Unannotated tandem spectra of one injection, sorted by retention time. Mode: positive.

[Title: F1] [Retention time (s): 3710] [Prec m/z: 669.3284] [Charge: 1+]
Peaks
mz[650.680] = 100
mz[651.665] = 84
mz[652.297] = 40
mz[295.239] = 36
mz[339.964] = 12
mz[544.520] = 7
mz[545.527] = 7
mz[311.222] = 5
mz[283.300] = 4
mz[653.031] = 3
mz[633.807] = 3
mz[277.297] = 3
mz[613.472] = 3
mz[632.712] = 2

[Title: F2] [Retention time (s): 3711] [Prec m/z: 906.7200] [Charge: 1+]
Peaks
mz[184.017] = 100
mz[906.708] = 51
mz[765.674] = 21
mz[847.698] = 14
mz[605.615] = 12
mz[646.624] = 12
mz[607.704] = 8
mz[821.543] = 8
mz[594.556] = 7
mz[770.731] = 6
mz[889.807] = 6
mz[819.693] = 6
mz[283.041] = 6
mz[723.665] = 5

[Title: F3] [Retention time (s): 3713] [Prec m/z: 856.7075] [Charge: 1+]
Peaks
mz[184.010] = 100
mz[715.696] = 18
mz[601.544] = 6
mz[575.471] = 5
mz[592.513] = 4
mz[838.806] = 4
mz[599.501] = 3
mz[281.142] = 3
mz[839.621] = 3
mz[796.768] = 3
mz[580.616] = 3
mz[797.662] = 3
mz[184.833] = 3
mz[769.524] = 2

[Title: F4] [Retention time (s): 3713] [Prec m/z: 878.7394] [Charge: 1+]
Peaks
mz[603.562] = 100
mz[579.490] = 71
mz[861.582] = 17
mz[819.657] = 10
mz[604.270] = 3
mz[878.751] = 3
mz[467.348] = 2
mz[184.012] = 2
mz[737.665] = 1
mz[731.650] = 1
mz[577.547] = 1
mz[605.501] = 1
mz[749.711] = 1

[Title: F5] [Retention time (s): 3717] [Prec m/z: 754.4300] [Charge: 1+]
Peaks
mz[695.460] = 100
mz[392.276] = 86
mz[380.362] = 73
mz[613.533] = 57
mz[393.266] = 39
mz[737.399] = 37
mz[362.310] = 32
mz[736.501] = 31
mz[363.255] = 27
mz[379.357] = 25
mz[394.323] = 22
mz[571.444] = 17
mz[339.996] = 14
mz[361.260] = 13

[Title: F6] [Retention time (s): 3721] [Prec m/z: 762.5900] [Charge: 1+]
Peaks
mz[184.000] = 100
mz[185.000] = 22
mz[577.536] = 21
mz[621.636] = 15
mz[185.998] = 8
mz[378.234] = 3
mz[744.570] = 1
mz[497.413] = 1

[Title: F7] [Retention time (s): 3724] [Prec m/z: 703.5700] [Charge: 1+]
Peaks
mz[183.996] = 100
mz[685.574] = 20
mz[364.258] = 16
mz[365.246] = 13
mz[339.282] = 3
mz[340.312] = 3
mz[605.521] = 1

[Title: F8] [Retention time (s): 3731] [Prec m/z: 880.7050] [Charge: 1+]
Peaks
mz[184.011] = 100
mz[821.658] = 23
mz[605.577] = 20
mz[739.690] = 17
mz[604.641] = 12
mz[581.509] = 10
mz[579.579] = 10
mz[621.603] = 9
mz[793.599] = 8
mz[580.608] = 7
mz[863.719] = 6
mz[607.639] = 6
mz[862.746] = 6
mz[184.877] = 3

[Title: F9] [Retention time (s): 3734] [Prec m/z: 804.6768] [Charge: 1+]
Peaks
mz[184.013] = 100
mz[605.572] = 60
mz[663.631] = 16
mz[745.501] = 11
mz[619.583] = 6
mz[420.368] = 5
mz[533.480] = 4
mz[786.648] = 3
mz[185.022] = 3
mz[621.636] = 3
mz[804.685] = 3
mz[746.506] = 3
mz[547.434] = 2
mz[787.659] = 2

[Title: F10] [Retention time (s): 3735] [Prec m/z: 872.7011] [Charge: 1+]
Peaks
mz[184.028] = 100
mz[687.667] = 11
mz[710.782] = 10
mz[855.729] = 5
mz[854.819] = 5
mz[608.516] = 3
mz[612.595] = 3
mz[757.638] = 3
mz[813.710] = 3
mz[599.654] = 3
mz[504.346] = 2
mz[575.623] = 2
mz[771.592] = 2
mz[590.539] = 2

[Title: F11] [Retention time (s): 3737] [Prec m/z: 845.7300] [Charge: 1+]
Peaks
mz[704.713] = 100
mz[184.014] = 74
mz[827.774] = 31
mz[660.710] = 17
mz[184.986] = 17
mz[703.666] = 6
mz[507.304] = 5
mz[186.045] = 5
mz[585.543] = 5
mz[826.977] = 4
mz[786.667] = 3
mz[787.577] = 3
mz[683.781] = 3
mz[719.660] = 3

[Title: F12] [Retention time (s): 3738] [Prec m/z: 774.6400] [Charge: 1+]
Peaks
mz[184.010] = 100
mz[390.266] = 18
mz[731.544] = 17
mz[633.591] = 15
mz[774.639] = 6
mz[385.328] = 5
mz[184.925] = 3
mz[756.711] = 3
mz[732.539] = 3
mz[589.598] = 2
mz[757.628] = 2
mz[651.627] = 2
mz[510.400] = 1

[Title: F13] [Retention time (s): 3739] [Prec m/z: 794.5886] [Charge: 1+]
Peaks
mz[653.563] = 100
mz[183.987] = 94
mz[735.516] = 28
mz[794.578] = 12
mz[523.482] = 12
mz[670.626] = 8
mz[614.622] = 6
mz[776.564] = 5
mz[521.541] = 5
mz[535.507] = 4
mz[549.476] = 4
mz[648.702] = 4
mz[264.189] = 4
mz[184.907] = 3

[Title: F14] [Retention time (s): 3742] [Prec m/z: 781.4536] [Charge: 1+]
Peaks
mz[407.421] = 100
mz[389.404] = 41
mz[764.429] = 29
mz[339.974] = 14
mz[721.508] = 12
mz[656.667] = 10
mz[722.507] = 9
mz[763.704] = 8
mz[640.613] = 6
mz[392.390] = 6
mz[657.688] = 5
mz[184.002] = 5
mz[393.306] = 4
mz[420.322] = 3

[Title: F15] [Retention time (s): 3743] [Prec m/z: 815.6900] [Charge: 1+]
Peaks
mz[183.979] = 100
mz[797.660] = 28
mz[630.557] = 12
mz[392.260] = 11
mz[477.389] = 9
mz[476.471] = 8
mz[393.245] = 8
mz[424.363] = 5
mz[798.674] = 4
mz[423.347] = 4
mz[653.686] = 3
mz[184.867] = 3
mz[674.750] = 2
mz[421.305] = 2

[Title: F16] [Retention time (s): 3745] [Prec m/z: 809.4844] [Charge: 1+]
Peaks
mz[435.408] = 100
mz[417.434] = 45
mz[792.480] = 15
mz[339.968] = 12
mz[749.551] = 8
mz[184.014] = 7
mz[750.561] = 4
mz[791.846] = 4
mz[436.139] = 3
mz[319.297] = 1
mz[333.382] = 1
mz[305.246] = 1
mz[321.308] = 1
mz[625.556] = 1

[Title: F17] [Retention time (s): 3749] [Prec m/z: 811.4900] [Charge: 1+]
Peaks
mz[437.450] = 100
mz[435.441] = 99
mz[436.444] = 68
mz[184.027] = 44
mz[417.434] = 44
mz[419.420] = 42
mz[794.459] = 40
mz[751.552] = 35
mz[418.415] = 33
mz[752.560] = 25
mz[793.703] = 20
mz[630.644] = 20
mz[631.652] = 15
mz[339.982] = 13

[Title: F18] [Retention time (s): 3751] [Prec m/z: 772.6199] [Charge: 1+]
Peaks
mz[184.007] = 100
mz[631.583] = 22
mz[729.490] = 13
mz[754.647] = 3
mz[755.643] = 3
mz[504.424] = 3
mz[713.545] = 3
mz[730.489] = 3
mz[600.575] = 3
mz[578.547] = 2
mz[508.489] = 2
mz[185.034] = 2
mz[434.233] = 2
mz[649.589] = 2

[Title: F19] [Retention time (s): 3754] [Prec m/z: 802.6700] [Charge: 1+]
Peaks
mz[183.997] = 100
mz[661.643] = 67
mz[603.550] = 13
mz[759.538] = 6
mz[617.554] = 6
mz[802.668] = 5
mz[784.745] = 4
mz[743.459] = 3
mz[418.296] = 3
mz[760.627] = 3
mz[785.829] = 2
mz[185.028] = 2
mz[385.266] = 2
mz[640.599] = 2

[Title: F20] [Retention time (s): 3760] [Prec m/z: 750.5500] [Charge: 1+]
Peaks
mz[364.227] = 100
mz[390.228] = 75
mz[387.255] = 42
mz[732.537] = 34
mz[392.266] = 28
mz[361.214] = 20
mz[609.593] = 13
mz[359.201] = 8
mz[183.988] = 8
mz[365.272] = 6
mz[390.938] = 4
mz[707.548] = 4
mz[366.270] = 4
mz[626.544] = 3

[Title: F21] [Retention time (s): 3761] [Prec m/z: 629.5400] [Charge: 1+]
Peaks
mz[341.288] = 100
mz[342.292] = 47
mz[343.271] = 28
mz[345.260] = 26
mz[271.191] = 9
mz[267.271] = 6
mz[289.208] = 6
mz[611.616] = 6
mz[555.569] = 5
mz[327.224] = 4
mz[163.077] = 4
mz[573.496] = 3
mz[175.085] = 3
mz[205.189] = 3

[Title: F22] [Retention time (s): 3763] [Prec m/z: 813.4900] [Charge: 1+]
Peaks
mz[628.549] = 100
mz[184.014] = 68
mz[437.464] = 44
mz[795.792] = 21
mz[436.468] = 20
mz[419.452] = 15
mz[753.605] = 14
mz[627.572] = 14
mz[418.419] = 12
mz[796.545] = 11
mz[438.451] = 10
mz[207.912] = 9
mz[435.462] = 8
mz[439.416] = 7

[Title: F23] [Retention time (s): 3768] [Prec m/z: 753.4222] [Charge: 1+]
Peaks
mz[392.271] = 100
mz[393.278] = 95
mz[379.349] = 53
mz[735.507] = 38
mz[361.270] = 36
mz[362.240] = 25
mz[736.385] = 23
mz[364.245] = 17
mz[612.573] = 13
mz[365.238] = 12
mz[390.264] = 10
mz[339.996] = 9
mz[389.274] = 7
mz[710.565] = 4

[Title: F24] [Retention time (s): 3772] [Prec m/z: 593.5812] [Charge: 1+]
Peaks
mz[585.079] = 100
mz[337.410] = 58
mz[281.245] = 56
mz[319.393] = 46
mz[309.257] = 41
mz[575.560] = 38
mz[225.241] = 26
mz[169.135] = 24
mz[297.367] = 23
mz[183.198] = 21
mz[239.257] = 17
mz[141.132] = 15
mz[197.131] = 15
mz[576.423] = 14

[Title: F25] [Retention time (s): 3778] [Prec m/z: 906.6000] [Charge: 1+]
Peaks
mz[183.979] = 100
mz[847.712] = 34
mz[605.663] = 23
mz[646.654] = 22
mz[765.824] = 21
mz[594.497] = 20
mz[607.686] = 17
mz[889.824] = 15
mz[633.659] = 15
mz[888.760] = 13
mz[577.854] = 12
mz[283.027] = 9
mz[723.823] = 8
mz[650.658] = 8

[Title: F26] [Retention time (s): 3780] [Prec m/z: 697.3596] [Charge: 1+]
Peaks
mz[679.730] = 100
mz[678.723] = 43
mz[680.383] = 13
mz[323.298] = 10
mz[661.784] = 3
mz[340.077] = 3
mz[573.660] = 3
mz[599.634] = 2
mz[305.360] = 2
mz[384.389] = 1

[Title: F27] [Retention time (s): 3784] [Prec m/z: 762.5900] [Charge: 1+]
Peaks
mz[184.010] = 100
mz[185.010] = 24
mz[577.546] = 24
mz[185.984] = 9
mz[621.627] = 6
mz[378.245] = 3
mz[744.719] = 1

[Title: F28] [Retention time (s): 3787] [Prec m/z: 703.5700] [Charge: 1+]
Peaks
mz[184.011] = 100
mz[685.586] = 22
mz[364.259] = 17
mz[365.272] = 15
mz[340.255] = 4
mz[339.276] = 4
mz[184.791] = 2
mz[605.584] = 1

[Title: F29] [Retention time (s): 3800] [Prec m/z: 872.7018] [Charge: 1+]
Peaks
mz[183.995] = 100
mz[687.665] = 13
mz[855.810] = 7
mz[854.755] = 5
mz[813.665] = 4
mz[601.636] = 4
mz[771.579] = 3
mz[608.472] = 3
mz[599.637] = 3
mz[575.467] = 3
mz[184.830] = 2
mz[785.664] = 2
mz[235.975] = 2
mz[757.645] = 2

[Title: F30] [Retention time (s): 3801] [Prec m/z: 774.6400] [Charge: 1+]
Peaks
mz[184.026] = 100
mz[390.255] = 21
mz[731.490] = 18
mz[633.579] = 15
mz[385.247] = 7
mz[756.590] = 5
mz[732.552] = 4
mz[589.590] = 3
mz[185.140] = 2
mz[510.433] = 2
mz[651.657] = 2
mz[757.608] = 2
mz[606.564] = 1
mz[414.323] = 1

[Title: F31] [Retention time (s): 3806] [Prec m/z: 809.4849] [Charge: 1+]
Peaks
mz[435.429] = 100
mz[417.405] = 40
mz[792.367] = 17
mz[749.526] = 13
mz[339.955] = 10
mz[184.000] = 10
mz[750.545] = 9
mz[684.815] = 3
mz[685.693] = 2
mz[625.500] = 2
mz[626.603] = 2
mz[333.357] = 2
mz[305.260] = 1
mz[291.307] = 1

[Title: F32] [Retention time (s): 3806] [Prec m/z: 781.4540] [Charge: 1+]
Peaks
mz[407.410] = 100
mz[389.422] = 41
mz[764.293] = 33
mz[721.529] = 15
mz[339.989] = 14
mz[722.539] = 11
mz[184.026] = 7
mz[393.289] = 6
mz[392.281] = 6
mz[509.516] = 5
mz[656.715] = 5
mz[640.684] = 4
mz[420.365] = 4
mz[510.475] = 4

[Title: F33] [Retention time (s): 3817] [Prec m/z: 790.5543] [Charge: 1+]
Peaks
mz[605.536] = 100
mz[183.984] = 16
mz[649.547] = 13
mz[606.161] = 4
mz[773.652] = 3
mz[184.993] = 3
mz[519.430] = 3
mz[521.448] = 3
mz[731.518] = 2
mz[549.497] = 2
mz[747.488] = 2
mz[545.448] = 2
mz[495.514] = 2
mz[772.543] = 2

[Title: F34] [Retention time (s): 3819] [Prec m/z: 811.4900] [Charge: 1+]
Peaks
mz[184.014] = 100
mz[751.551] = 74
mz[752.552] = 61
mz[630.624] = 43
mz[435.435] = 32
mz[437.426] = 32
mz[631.644] = 31
mz[648.649] = 18
mz[626.545] = 17
mz[627.618] = 16
mz[794.475] = 16
mz[649.629] = 16
mz[436.465] = 15
mz[538.533] = 14

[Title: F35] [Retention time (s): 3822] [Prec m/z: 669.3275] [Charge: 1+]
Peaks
mz[652.333] = 100
mz[651.680] = 81
mz[295.271] = 76
mz[650.688] = 73
mz[340.049] = 27
mz[544.500] = 19
mz[545.530] = 18
mz[277.302] = 8
mz[283.292] = 6
mz[311.273] = 6
mz[613.506] = 5
mz[284.323] = 4
mz[632.731] = 3
mz[660.564] = 3

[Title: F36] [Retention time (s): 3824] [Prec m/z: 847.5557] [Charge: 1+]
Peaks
mz[491.505] = 100
mz[473.505] = 68
mz[184.027] = 54
mz[321.930] = 14
mz[185.015] = 10
mz[830.009] = 10
mz[830.622] = 9
mz[828.744] = 7
mz[662.747] = 6
mz[492.134] = 3
mz[575.527] = 2
mz[403.486] = 2
mz[186.028] = 2
mz[361.399] = 2

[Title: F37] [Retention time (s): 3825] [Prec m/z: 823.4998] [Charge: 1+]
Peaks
mz[449.450] = 100
mz[431.430] = 51
mz[183.992] = 20
mz[806.599] = 14
mz[339.927] = 12
mz[551.525] = 9
mz[549.591] = 7
mz[805.830] = 7
mz[552.521] = 6
mz[763.564] = 5
mz[550.584] = 5
mz[764.645] = 5
mz[682.611] = 4
mz[523.555] = 4

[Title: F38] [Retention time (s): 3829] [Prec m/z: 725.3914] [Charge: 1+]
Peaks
mz[364.261] = 100
mz[365.260] = 77
mz[351.351] = 60
mz[707.735] = 56
mz[666.534] = 56
mz[362.293] = 30
mz[708.463] = 26
mz[361.265] = 24
mz[706.778] = 17
mz[333.358] = 14
mz[627.586] = 10
mz[340.043] = 9
mz[682.549] = 7
mz[601.574] = 7

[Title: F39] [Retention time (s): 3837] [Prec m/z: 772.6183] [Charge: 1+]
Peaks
mz[184.021] = 100
mz[631.594] = 25
mz[729.507] = 13
mz[754.595] = 3
mz[184.933] = 3
mz[600.550] = 3
mz[755.615] = 3
mz[730.611] = 2
mz[504.418] = 2
mz[713.563] = 2
mz[578.504] = 2
mz[632.611] = 2
mz[460.188] = 2
mz[649.619] = 2

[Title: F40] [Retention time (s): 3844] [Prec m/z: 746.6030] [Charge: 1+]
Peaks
mz[183.975] = 100
mz[605.553] = 70
mz[703.507] = 10
mz[606.161] = 4
mz[704.585] = 1

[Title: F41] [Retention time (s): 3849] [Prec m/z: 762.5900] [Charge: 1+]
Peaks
mz[184.022] = 100
mz[577.557] = 34
mz[185.016] = 24
mz[186.008] = 10
mz[621.694] = 4
mz[378.255] = 3
mz[385.334] = 2
mz[744.662] = 2

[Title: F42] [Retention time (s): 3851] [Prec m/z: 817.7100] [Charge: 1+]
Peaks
mz[184.025] = 100
mz[800.733] = 20
mz[496.446] = 17
mz[799.722] = 15
mz[495.441] = 11
mz[632.604] = 10
mz[550.499] = 10
mz[549.510] = 6
mz[185.011] = 5
mz[676.775] = 5
mz[759.608] = 4
mz[572.516] = 4
mz[758.568] = 3
mz[544.480] = 2

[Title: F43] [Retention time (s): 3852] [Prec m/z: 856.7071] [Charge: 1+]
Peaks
mz[184.011] = 100
mz[856.710] = 25
mz[581.578] = 17
mz[839.757] = 13
mz[580.626] = 12
mz[769.586] = 11
mz[797.591] = 9
mz[715.664] = 8
mz[555.467] = 7
mz[554.462] = 6
mz[770.546] = 6
mz[838.746] = 6
mz[579.502] = 5
mz[537.544] = 5

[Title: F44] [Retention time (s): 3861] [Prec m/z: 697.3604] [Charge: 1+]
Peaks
mz[680.135] = 100
mz[323.288] = 79
mz[678.715] = 22
mz[339.998] = 17
mz[305.340] = 15
mz[573.577] = 8
mz[599.490] = 7
mz[311.311] = 7
mz[641.622] = 4
mz[312.333] = 2
mz[661.701] = 2
mz[638.548] = 1
mz[324.094] = 1
mz[551.596] = 1

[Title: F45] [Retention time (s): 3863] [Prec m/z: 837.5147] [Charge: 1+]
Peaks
mz[463.461] = 100
mz[445.472] = 48
mz[778.673] = 14
mz[652.600] = 12
mz[820.510] = 12
mz[339.942] = 9
mz[184.016] = 3
mz[777.696] = 3
mz[819.686] = 3
mz[361.436] = 2
mz[375.443] = 1
mz[347.336] = 1
mz[651.602] = 1

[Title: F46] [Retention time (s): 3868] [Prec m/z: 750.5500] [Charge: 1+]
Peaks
mz[364.234] = 100
mz[390.261] = 81
mz[387.256] = 40
mz[732.572] = 38
mz[392.273] = 30
mz[361.255] = 20
mz[609.509] = 14
mz[365.283] = 8
mz[359.251] = 8
mz[184.021] = 6
mz[626.532] = 5
mz[707.525] = 5
mz[366.322] = 3
mz[386.327] = 2

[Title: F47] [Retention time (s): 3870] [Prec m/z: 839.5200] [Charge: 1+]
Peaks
mz[464.519] = 100
mz[465.507] = 99
mz[463.476] = 96
mz[447.519] = 49
mz[446.513] = 49
mz[445.493] = 48
mz[822.507] = 32
mz[780.681] = 29
mz[821.568] = 24
mz[654.602] = 18
mz[779.735] = 15
mz[339.996] = 15
mz[341.981] = 10
mz[658.693] = 7

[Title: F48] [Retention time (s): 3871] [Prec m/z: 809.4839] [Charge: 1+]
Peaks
mz[435.408] = 100
mz[749.523] = 48
mz[417.418] = 44
mz[750.504] = 36
mz[183.978] = 34
mz[792.305] = 29
mz[339.919] = 13
mz[684.734] = 9
mz[537.450] = 8
mz[685.736] = 7
mz[625.561] = 6
mz[538.475] = 6
mz[626.580] = 5
mz[549.610] = 4

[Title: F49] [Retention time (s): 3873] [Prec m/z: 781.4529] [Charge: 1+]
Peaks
mz[407.427] = 100
mz[389.477] = 44
mz[722.527] = 31
mz[764.497] = 27
mz[721.600] = 19
mz[640.695] = 18
mz[392.264] = 17
mz[763.768] = 16
mz[393.373] = 15
mz[339.982] = 15
mz[656.651] = 12
mz[184.016] = 11
mz[627.506] = 8
mz[657.697] = 7

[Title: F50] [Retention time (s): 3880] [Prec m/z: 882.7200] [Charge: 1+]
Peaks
mz[865.748] = 100
mz[183.970] = 69
mz[537.485] = 48
mz[622.530] = 39
mz[536.472] = 37
mz[623.552] = 31
mz[535.483] = 29
mz[282.994] = 22
mz[823.656] = 20
mz[797.683] = 15
mz[601.645] = 14
mz[795.560] = 12
mz[847.731] = 11
mz[864.660] = 10

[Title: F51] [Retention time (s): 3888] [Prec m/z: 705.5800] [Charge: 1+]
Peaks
mz[184.017] = 100
mz[579.383] = 12
mz[687.624] = 12
mz[185.036] = 4
mz[564.680] = 1
mz[186.081] = 1

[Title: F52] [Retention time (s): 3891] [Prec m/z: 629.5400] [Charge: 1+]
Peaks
mz[341.288] = 100
mz[342.298] = 42
mz[345.264] = 27
mz[343.289] = 24
mz[271.196] = 10
mz[289.245] = 7
mz[267.221] = 6
mz[611.461] = 4
mz[327.346] = 3
mz[555.545] = 3
mz[203.147] = 3
mz[612.344] = 3
mz[205.127] = 3
mz[201.119] = 3

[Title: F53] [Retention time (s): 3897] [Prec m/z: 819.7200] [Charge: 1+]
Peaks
mz[802.748] = 100
mz[548.499] = 97
mz[574.521] = 66
mz[522.559] = 49
mz[547.509] = 47
mz[550.513] = 37
mz[576.546] = 34
mz[520.450] = 28
mz[546.486] = 26
mz[521.473] = 25
mz[578.560] = 25
mz[573.534] = 23
mz[184.031] = 20
mz[549.506] = 16

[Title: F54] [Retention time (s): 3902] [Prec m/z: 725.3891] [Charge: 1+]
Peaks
mz[364.243] = 100
mz[365.233] = 81
mz[666.513] = 60
mz[351.321] = 58
mz[707.614] = 36
mz[708.362] = 32
mz[362.242] = 27
mz[361.237] = 22
mz[706.938] = 15
mz[333.294] = 13
mz[339.952] = 12
mz[682.552] = 10
mz[627.563] = 9
mz[601.525] = 5

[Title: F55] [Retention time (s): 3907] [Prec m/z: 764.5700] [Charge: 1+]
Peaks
mz[623.586] = 100
mz[184.008] = 44
mz[579.559] = 34
mz[378.301] = 30
mz[705.474] = 22
mz[746.646] = 18
mz[387.321] = 12
mz[493.525] = 12
mz[605.631] = 10
mz[185.027] = 9
mz[521.537] = 8
mz[747.609] = 7
mz[578.597] = 6
mz[186.166] = 6

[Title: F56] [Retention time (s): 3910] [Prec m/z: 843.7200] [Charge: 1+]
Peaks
mz[184.004] = 100
mz[825.678] = 52
mz[505.235] = 43
mz[826.709] = 34
mz[524.498] = 25
mz[459.221] = 24
mz[523.475] = 14
mz[392.276] = 11
mz[785.561] = 10
mz[393.360] = 8
mz[784.662] = 8
mz[506.260] = 8
mz[578.672] = 7
mz[658.596] = 6

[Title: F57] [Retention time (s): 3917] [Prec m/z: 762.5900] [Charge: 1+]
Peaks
mz[184.018] = 100
mz[577.549] = 38
mz[184.986] = 27
mz[186.074] = 9
mz[621.683] = 4
mz[378.310] = 4
mz[744.704] = 2
mz[385.338] = 1
mz[506.351] = 1

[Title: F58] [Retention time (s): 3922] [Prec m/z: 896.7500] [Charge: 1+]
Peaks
mz[879.782] = 100
mz[550.519] = 95
mz[551.499] = 84
mz[549.519] = 36
mz[599.544] = 17
mz[597.505] = 14
mz[625.544] = 13
mz[651.555] = 10
mz[623.546] = 8
mz[312.200] = 7
mz[861.764] = 6
mz[311.194] = 6
mz[596.497] = 6
mz[650.546] = 6

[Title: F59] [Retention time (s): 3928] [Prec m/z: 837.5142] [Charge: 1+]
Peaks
mz[463.458] = 100
mz[445.437] = 48
mz[652.567] = 36
mz[778.628] = 19
mz[820.532] = 12
mz[339.943] = 9
mz[184.006] = 7
mz[777.632] = 6
mz[565.508] = 5
mz[819.846] = 5
mz[651.566] = 4
mz[563.505] = 4
mz[537.569] = 3
mz[564.566] = 3

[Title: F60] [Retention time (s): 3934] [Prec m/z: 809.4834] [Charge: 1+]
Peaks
mz[435.395] = 100
mz[417.397] = 41
mz[749.507] = 31
mz[750.539] = 28
mz[792.310] = 24
mz[183.964] = 24
mz[537.474] = 14
mz[339.955] = 11
mz[538.550] = 11
mz[536.467] = 7
mz[550.496] = 7
mz[535.499] = 5
mz[625.479] = 5
mz[626.551] = 5

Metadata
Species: Homo sapiens
Mass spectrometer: LTQ Orbitrap Velos
Preparation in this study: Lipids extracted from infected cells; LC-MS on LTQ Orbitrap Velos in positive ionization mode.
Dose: MOI 5
Method: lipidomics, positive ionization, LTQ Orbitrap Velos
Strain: 2B4
Treatment: icSARS-CoV infection
Time: 24 h post-infection
Material: cells
Dataset: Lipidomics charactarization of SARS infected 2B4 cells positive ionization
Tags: proteomics
